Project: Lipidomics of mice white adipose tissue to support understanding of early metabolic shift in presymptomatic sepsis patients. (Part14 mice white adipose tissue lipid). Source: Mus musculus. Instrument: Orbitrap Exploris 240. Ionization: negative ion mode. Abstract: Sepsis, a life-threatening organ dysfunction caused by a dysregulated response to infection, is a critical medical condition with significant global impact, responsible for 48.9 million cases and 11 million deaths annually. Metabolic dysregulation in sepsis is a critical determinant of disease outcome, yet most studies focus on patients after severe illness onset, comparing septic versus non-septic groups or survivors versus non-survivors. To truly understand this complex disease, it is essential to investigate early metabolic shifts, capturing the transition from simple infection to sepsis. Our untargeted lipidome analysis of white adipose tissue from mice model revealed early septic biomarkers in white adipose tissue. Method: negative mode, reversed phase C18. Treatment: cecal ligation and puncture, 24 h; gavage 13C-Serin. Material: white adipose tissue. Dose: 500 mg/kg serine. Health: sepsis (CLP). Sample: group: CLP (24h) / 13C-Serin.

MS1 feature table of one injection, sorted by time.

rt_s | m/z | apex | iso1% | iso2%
329 | 731.177 | 1.6e5 | - | -
329 | 872.052 | 1.4e5 | 87 | -
334 | 857.131 | 1.2e6 | - | -
334 | 789.144 | 4.1e5 | 62 | -
334 | 831.112 | 1.9e5 | - | -
334 | 953.122 | 1.8e5 | - | -
334 | 895.083 | 3.8e5 | 63 | 32
334 | 857.518 | 3.2e5 | 58 | 21
334 | 946.019 | 2.1e5 | 78 | 87
334 | 816.140 | 1.7e5 | 76 | -
335 | 779.115 | 1.0e6 | 68 | 84
335 | 806.136 | 8.5e5 | 72 | 64
335 | 876.039 | 4.0e5 | 79 | -
335 | 902.114 | 3.6e5 | 77 | 67
335 | 901.038 | 3.1e5 | 66 | 68
335 | 891.008 | 3.0e5 | 76 | 108
336 | 858.132 | 9.1e5 | - | -
336 | 893.084 | 5.1e5 | - | -
336 | 866.008 | 2.4e5 | 80 | -
336 | 791.143 | 2.4e5 | 61 | -
336 | 833.035 | 2.4e5 | 65 | 71
336 | 815.138 | 1.8e5 | - | -
336 | 811.128 | 1.8e5 | 40 | 33
336 | 956.047 | 1.6e5 | 60 | 58
336 | 836.033 | 1.5e5 | - | -
338 | 209.834 | 2.0e5 | - | -
338 | 303.939 | 1.7e5 | - | -
339 | 219.845 | 6.3e5 | - | -
340 | 257.819 | 1.5e5 | - | -
340 | 205.840 | 5.2e5 | - | -
342 | 956.153 | 3.2e5 | 88 | 78
342 | 929.133 | 2.2e5 | 88 | -
342 | 1066.026 | 1.6e5 | 64 | 58
342 | 1020.018 | 9.9e5 | 66 | 62
342 | 1009.125 | 7.5e5 | 90 | 83
342 | 1018.020 | 7.5e5 | 84 | -
342 | 1038.078 | 6.3e5 | 89 | 82
342 | 221.842 | 4.1e5 | - | -
342 | 1007.148 | 3.6e5 | 94 | -
342 | 874.560 | 2.3e5 | 56 | 20
342 | 849.110 | 1.5e5 | 69 | 54
343 | 207.837 | 5.2e5 | - | -
343 | 931.130 | 2.4e5 | 70 | -
346 | 883.533 | 3.0e5 | 55 | 21
346 | 860.110 | 2.4e5 | - | -
346 | 848.040 | 1.2e6 | 65 | 82
346 | 829.980 | 6.9e5 | 59 | 63
346 | 827.982 | 4.8e5 | 64 | -
346 | 870.001 | 4.6e5 | 61 | 57
346 | 868.003 | 3.9e5 | 80 | -
346 | 858.068 | 3.2e5 | 45 | 40
346 | 859.110 | 2.6e5 | - | -
346 | 789.144 | 2.6e5 | 70 | 62
346 | 861.108 | 2.1e5 | - | -
347 | 857.131 | 2.7e5 | 65 | -
347 | 883.060 | 2.1e5 | - | -
347 | 801.120 | 1.9e5 | - | -
347 | 929.967 | 1.7e5 | 63 | 50
347 | 779.115 | 1.5e5 | 80 | 75
348 | 937.998 | 2.9e5 | 77 | 104
348 | 817.158 | 2.7e5 | 73 | 66
348 | 862.096 | 2.2e5 | 70 | 60
348 | 988.029 | 1.8e5 | 62 | 92
348 | 979.129 | 1.5e5 | 90 | 80
348 | 863.163 | 4.4e5 | 78 | 62
348 | 942.024 | 2.5e5 | 79 | -
348 | 948.023 | 1.8e5 | 48 | 42
348 | 979.997 | 1.5e5 | 64 | 70
348 | 927.969 | 1.5e5 | 57 | -
349 | 774.529 | 4.3e5 | 45 | 16
349 | 952.051 | 3.2e5 | 89 | 100
349 | 944.020 | 3.2e5 | 73 | 64
350 | 229.921 | 2.4e5 | - | -
350 | 935.126 | 1.5e5 | 57 | -
352 | 1039.078 | 8.0e5 | 91 | 49
352 | 1018.020 | 1.3e6 | 85 | -
352 | 1007.148 | 7.7e5 | 86 | -
352 | 956.151 | 5.3e5 | 92 | 74
352 | 929.132 | 5.0e5 | 82 | 102
352 | 849.112 | 2.5e5 | 73 | 77
353 | 1066.026 | 1.6e5 | 66 | 60
354 | 1038.078 | 9.5e5 | - | -
354 | 798.101 | 3.5e5 | 53 | 40
354 | 770.013 | 8.3e5 | 56 | 58
354 | 768.016 | 6.8e5 | 54 | -
355 | 788.073 | 1.2e6 | 61 | 71
355 | 782.040 | 9.0e5 | 44 | 24
355 | 733.550 | 2.4e5 | 45 | -
356 | 892.086 | 4.2e5 | 69 | -
357 | 902.113 | 1.7e5 | - | -
357 | 895.083 | 2.2e5 | - | -
357 | 572.213 | 1.8e5 | - | -
357 | 564.181 | 1.5e5 | 38 | -
358 | 939.161 | 3.9e5 | 71 | 64
359 | 903.114 | 1.7e5 | 78 | -
359 | 299.002 | 1.8e5 | - | -
360 | 876.038 | 4.1e5 | 58 | -
360 | 671.099 | 1.9e5 | 50 | 44
360 | 802.124 | 1.9e5 | - | -
360 | 203.082 | 1.7e5 | - | -
360 | 929.018 | 1.7e5 | 87 | 59
360 | 816.141 | 1.7e5 | - | -
360 | 833.035 | 1.5e5 | 77 | -
361 | 806.135 | 1.3e6 | 67 | 57
361 | 905.978 | 4.1e5 | 53 | 61
361 | 831.112 | 3.4e5 | 69 | 78
361 | 866.008 | 3.3e5 | 71 | -
361 | 903.980 | 3.3e5 | 54 | -
361 | 914.010 | 2.9e5 | 54 | 72
361 | 905.111 | 2.2e5 | 60 | 49
361 | 928.015 | 1.5e5 | - | -
361 | 891.009 | 3.2e5 | 68 | 103
361 | 341.049 | 2.6e5 | - | -
361 | 946.021 | 1.8e5 | 70 | -
362 | 815.140 | 2.5e5 | - | -
363 | 824.068 | 1.6e5 | 78 | -
364 | 261.892 | 2.0e5 | - | -
365 | 215.868 | 4.6e5 | - | -
365 | 221.025 | 3.2e5 | - | -
365 | 217.866 | 3.0e5 | - | -
365 | 239.949 | 2.7e5 | - | -
365 | 225.897 | 2.4e5 | - | -
365 | 231.917 | 1.9e5 | - | -
365 | 1089.017 | 1.7e5 | 99 | -
365 | 1088.016 | 1.5e5 | - | -
366 | 858.038 | 1.4e6 | 43 | 18
366 | 846.011 | 9.3e5 | 60 | 59
366 | 844.013 | 5.9e5 | 75 | -
366 | 878.124 | 2.7e5 | 87 | -
366 | 852.047 | 1.4e5 | - | -
367 | 874.100 | 5.6e5 | 70 | 43
367 | 817.152 | 3.2e5 | 55 | 60
367 | 840.009 | 1.7e5 | - | -
367 | 889.153 | 1.5e5 | - | -
368 | 719.149 | 1.1e6 | 68 | 93
368 | 786.508 | 4.2e5 | - | -
368 | 828.562 | 3.8e5 | - | -
368 | 954.076 | 2.5e5 | - | -
369 | 684.173 | 2.8e5 | 66 | 61
369 | 639.127 | 1.9e5 | - | -
369 | 919.182 | 1.8e5 | - | -
369 | 434.872 | 1.7e5 | - | -
369 | 713.146 | 1.6e5 | - | -
369 | 850.560 | 1.1e6 | 59 | -
370 | 1028.113 | 3.0e5 | - | -
370 | 297.153 | 2.7e5 | - | -
371 | 1026.114 | 4.2e5 | - | -
371 | 1046.118 | 3.3e5 | - | -
371 | 736.492 | 2.8e5 | - | -
371 | 203.074 | 5.3e5 | - | -
371 | 201.071 | 3.6e5 | - | -
371 | 1015.166 | 2.9e5 | - | -
371 | 943.160 | 2.8e5 | - | -
371 | 858.209 | 2.0e5 | - | -
371 | 219.557 | 1.9e5 | - | -
372 | 993.051 | 4.2e5 | - | -
372 | 655.158 | 3.5e5 | 63 | -
372 | 979.078 | 3.3e5 | - | -
372 | 911.195 | 2.9e5 | - | -
372 | 912.194 | 2.7e5 | - | -
372 | 320.886 | 2.3e5 | - | -
373 | 945.203 | 6.5e5 | 94 | -
373 | 953.122 | 5.9e5 | 73 | 85
373 | 921.104 | 4.2e5 | - | -
373 | 922.106 | 4.0e5 | - | -
373 | 243.053 | 3.3e5 | - | -
373 | 1044.120 | 3.0e5 | - | -
373 | 317.072 | 2.9e5 | - | -
373 | 990.207 | 2.7e5 | - | -
373 | 227.495 | 2.5e5 | - | -
373 | 803.105 | 8.0e5 | 74 | 67
373 | 902.215 | 7.8e5 | - | -
373 | 931.134 | 7.0e5 | 76 | -
373 | 923.105 | 4.6e5 | 93 | -
373 | 885.207 | 3.9e5 | - | -
373 | 997.161 | 3.7e5 | - | -
373 | 982.078 | 3.1e5 | 87 | -
373 | 372.901 | 2.9e5 | - | -
373 | 1036.088 | 2.8e5 | - | -
373 | 921.178 | 2.2e5 | - | -
373 | 930.132 | 2.1e5 | - | -
373 | 378.918 | 1.9e5 | - | -
374 | 973.098 | 4.0e5 | - | -
374 | 508.875 | 2.7e5 | - | -
374 | 957.133 | 2.1e5 | - | -
375 | 1016.085 | 5.5e5 | 73 | 91
375 | 997.046 | 3.3e5 | - | -
375 | 989.208 | 2.1e5 | - | -
375 | 994.048 | 7.1e5 | 86 | -
375 | 964.111 | 3.5e5 | 71 | -
375 | 1027.116 | 2.7e5 | - | -
375 | 992.189 | 2.2e5 | - | -
375 | 991.188 | 2.1e5 | - | -
376 | 981.077 | 3.8e5 | - | -
376 | 960.133 | 2.9e5 | - | -
377 | 998.043 | 2.8e5 | - | -
377 | 954.075 | 2.2e5 | - | -
377 | 992.049 | 5.5e5 | - | -
378 | 769.148 | 3.5e5 | 61 | -
378 | 778.043 | 3.8e5 | - | -
378 | 788.073 | 2.8e5 | - | -
378 | 780.042 | 2.3e5 | - | -
379 | 846.011 | 2.9e5 | 76 | 43
379 | 766.095 | 2.1e5 | - | -
379 | 726.144 | 1.6e5 | - | -
379 | 790.072 | 1.5e5 | - | -
380 | 772.148 | 4.6e5 | 78 | -
380 | 831.043 | 4.3e5 | 68 | 77
380 | 639.127 | 4.3e5 | - | -
380 | 804.140 | 3.2e5 | - | -
380 | 768.189 | 2.8e5 | 77 | -
380 | 878.077 | 2.4e5 | 72 | -
380 | 886.053 | 2.1e5 | 81 | -
380 | 808.988 | 2.0e5 | - | -
380 | 1369.350 | 9.9e5 | 52 | 48
380 | 1367.351 | 5.7e5 | 116 | -
380 | 806.041 | 4.5e5 | - | -
380 | 742.154 | 2.9e5 | - | -
380 | 743.150 | 2.8e5 | - | -
380 | 833.119 | 2.7e5 | - | -
380 | 896.083 | 2.3e5 | - | -
380 | 843.068 | 2.2e5 | - | -
380 | 841.070 | 2.1e5 | - | -
380 | 809.984 | 2.0e5 | - | -
381 | 816.070 | 5.3e5 | 77 | -
381 | 807.042 | 4.2e5 | - | -
381 | 640.129 | 3.7e5 | - | -
381 | 868.049 | 3.0e5 | 70 | 92
381 | 857.058 | 2.7e5 | 67 | -
381 | 854.052 | 2.5e5 | 71 | -
381 | 813.193 | 2.2e5 | - | -
382 | 755.175 | 7.0e5 | 77 | 62
382 | 771.146 | 6.7e5 | - | -
382 | 773.068 | 5.8e5 | 48 | 78
382 | 203.082 | 3.8e5 | - | -
382 | 1421.263 | 3.4e5 | 78 | 62
382 | 834.116 | 2.9e5 | 76 | -
382 | 843.148 | 2.8e5 | - | -
382 | 842.146 | 2.5e5 | - | -
382 | 754.179 | 2.2e5 | - | -
382 | 880.077 | 1.6e5 | - | -
382 | 849.118 | 1.5e5 | - | -
382 | 944.020 | 6.8e5 | 59 | 47
382 | 942.022 | 5.6e5 | - | -
382 | 832.117 | 3.5e5 | - | -
382 | 897.154 | 3.3e5 | - | -
382 | 835.051 | 2.7e5 | - | -
382 | 524.081 | 2.6e5 | - | -
382 | 888.052 | 2.0e5 | - | -
382 | 826.100 | 2.0e5 | - | -
382 | 929.132 | 1.5e5 | - | -
383 | 880.154 | 2.7e5 | 83 | -
383 | 805.103 | 2.3e5 | - | -
383 | 842.071 | 1.8e5 | - | -
383 | 365.884 | 1.6e5 | - | -
383 | 897.083 | 1.6e5 | - | -
384 | 952.051 | 1.3e6 | 84 | 104
384 | 727.107 | 1.2e6 | 64 | 71
384 | 893.155 | 1.2e6 | 83 | 68
384 | 963.079 | 7.3e5 | 84 | 40
384 | 820.150 | 7.1e5 | 39 | 21
384 | 894.547 | 5.2e5 | 56 | -
384 | 1028.049 | 4.0e5 | 76 | 90
384 | 1020.019 | 2.7e5 | 92 | -
384 | 853.134 | 2.7e5 | 85 | 95
384 | 816.530 | 2.2e5 | - | -
384 | 932.147 | 1.9e5 | - | -
384 | 1018.020 | 1.8e5 | 78 | -
384 | 962.533 | 1.8e5 | 47 | -
384 | 753.541 | 1.7e5 | - | -
384 | 933.125 | 7.4e5 | 88 | 76
384 | 943.022 | 4.9e5 | - | -
384 | 1009.127 | 4.2e5 | 51 | 59
384 | 956.518 | 3.4e5 | - | -
384 | 1007.149 | 2.8e5 | 64 | -
384 | 803.103 | 2.5e5 | - | -
384 | 804.103 | 2.4e5 | - | -
384 | 877.129 | 1.8e5 | - | -
385 | 221.025 | 2.7e5 | - | -
385 | 341.049 | 2.4e5 | - | -
385 | 1024.505 | 2.0e5 | - | -
385 | 1038.079 | 2.0e5 | 96 | 77
386 | 256.955 | 3.8e5 | - | -
386 | 1102.068 | 1.7e5 | 65 | 82
386 | 493.242 | 2.1e5 | - | -
386 | 229.874 | 1.8e5 | - | -
386 | 299.002 | 1.8e5 | - | -
387 | 215.868 | 3.7e5 | - | -
387 | 892.085 | 1.6e5 | - | -
388 | 210.950 | 4.4e5 | - | -
388 | 712.492 | 3.7e5 | 47 | 17
388 | 261.892 | 2.1e5 | - | -
388 | 239.949 | 1.7e5 | - | -
388 | 225.897 | 1.6e5 | - | -
388 | 257.819 | 1.5e5 | - | -
388 | 221.842 | 4.2e5 | - | -
388 | 217.866 | 2.5e5 | - | -
388 | 229.920 | 2.1e5 | - | -
389 | 219.845 | 6.3e5 | - | -
389 | 207.837 | 4.2e5 | - | -
389 | 205.840 | 4.0e5 | - | -
389 | 769.148 | 3.6e5 | 68 | -
389 | 788.073 | 3.0e5 | 68 | -
389 | 502.137 | 1.6e5 | 26 | 72
389 | 209.834 | 1.5e5 | - | -
390 | 778.044 | 4.3e5 | 60 | 91
390 | 894.084 | 1.7e5 | - | -
391 | 790.070 | 2.9e5 | 51 | -
392 | 433.871 | 1.6e5 | - | -
393 | 835.045 | 4.3e5 | - | -
393 | 831.043 | 1.2e6 | 51 | 80
393 | 863.162 | 7.0e5 | - | -
393 | 807.042 | 6.8e5 | - | -
393 | 781.068 | 4.0e5 | - | -
393 | 887.054 | 3.1e5 | - | -
393 | 866.162 | 2.8e5 | - | -
394 | 834.117 | 7.7e5 | 75 | -
394 | 864.164 | 7.4e5 | - | -
394 | 754.177 | 5.1e5 | - | -
395 | 611.132 | 7.7e5 | - | -
395 | 868.048 | 7.0e5 | 79 | 89
395 | 896.082 | 6.5e5 | - | -
395 | 880.075 | 5.5e5 | - | -
395 | 777.064 | 5.5e5 | - | -
395 | 784.100 | 4.8e5 | 78 | -
395 | 872.045 | 4.5e5 | - | -
395 | 762.507 | 4.5e5 | - | -
395 | 809.985 | 3.8e5 | - | -
395 | 201.071 | 3.6e5 | - | -
395 | 850.120 | 3.3e5 | - | -
395 | 828.044 | 3.2e5 | - | -
395 | 828.146 | 3.1e5 | - | -
395 | 867.128 | 3.1e5 | - | -
395 | 806.041 | 1.2e6 | - | -
395 | 1421.263 | 1.1e6 | 113 | 86
395 | 841.072 | 1.0e6 | 71 | 49
395 | 817.071 | 1.0e6 | - | -
395 | 751.159 | 9.4e5 | 44 | 32
395 | 878.076 | 7.3e5 | - | -
395 | 897.083 | 6.8e5 | - | -
395 | 1420.262 | 6.5e5 | - | -
395 | 845.082 | 6.4e5 | - | -
395 | 771.146 | 6.2e5 | 62 | 106
395 | 888.051 | 5.7e5 | - | -
395 | 612.133 | 5.3e5 | - | -
395 | 800.092 | 4.4e5 | - | -
395 | 568.088 | 4.1e5 | - | -
395 | 857.057 | 3.4e5 | - | -
396 | 203.074 | 8.2e5 | - | -
396 | 227.493 | 4.5e5 | - | -
397 | 842.146 | 1.3e6 | 77 | -
397 | 826.100 | 1.2e6 | 83 | -
397 | 783.099 | 7.1e5 | - | -
397 | 886.052 | 6.5e5 | - | -
397 | 898.081 | 6.5e5 | - | -
397 | 833.121 | 5.8e5 | - | -
397 | 836.055 | 5.7e5 | - | -
397 | 767.093 | 4.4e5 | - | -
397 | 766.095 | 3.9e5 | - | -
397 | 768.189 | 3.5e5 | - | -
397 | 203.082 | 7.9e5 | - | -
397 | 567.089 | 6.9e5 | - | -
397 | 849.117 | 4.3e5 | - | -
397 | 845.145 | 3.1e5 | - | -
398 | 750.164 | 7.4e5 | - | -
398 | 372.901 | 2.6e5 | - | -
399 | 879.077 | 6.8e5 | - | -
399 | 1030.048 | 2.6e5 | - | -
400 | 288.936 | 3.4e5 | - | -
400 | 502.859 | 2.0e5 | - | -
400 | 851.112 | 1.5e5 | - | -
401 | 803.104 | 7.1e5 | 72 | 72
401 | 930.133 | 1.6e5 | - | -
401 | 569.195 | 3.9e5 | 42 | 70
401 | 553.232 | 2.7e5 | - | -
401 | 555.229 | 1.9e5 | - | -
402 | 879.213 | 4.1e5 | - | -
402 | 310.931 | 2.1e5 | - | -
402 | 508.876 | 1.8e5 | - | -
402 | 570.845 | 1.6e5 | - | -
402 | 968.172 | 1.6e5 | - | -
403 | 591.329 | 4.5e5 | 32 | -
403 | 590.197 | 4.0e5 | 58 | 109
403 | 953.122 | 3.9e5 | 92 | 87
403 | 544.194 | 3.3e5 | - | -
403 | 600.225 | 3.0e5 | 55 | 81
403 | 547.322 | 2.6e5 | 43 | -
403 | 556.217 | 1.0e6 | 33 | 66
403 | 215.868 | 5.8e5 | - | -
403 | 217.866 | 3.6e5 | - | -
403 | 877.126 | 2.4e5 | - | -
403 | 878.126 | 2.3e5 | - | -
403 | 969.173 | 1.8e5 | 60 | 29
404 | 239.949 | 8.3e5 | - | -
404 | 225.897 | 7.9e5 | - | -
404 | 352.853 | 6.2e5 | - | -
404 | 976.132 | 5.2e5 | 78 | 73
404 | 231.932 | 4.3e5 | - | -
404 | 205.988 | 3.0e5 | - | -
404 | 241.946 | 2.9e5 | - | -
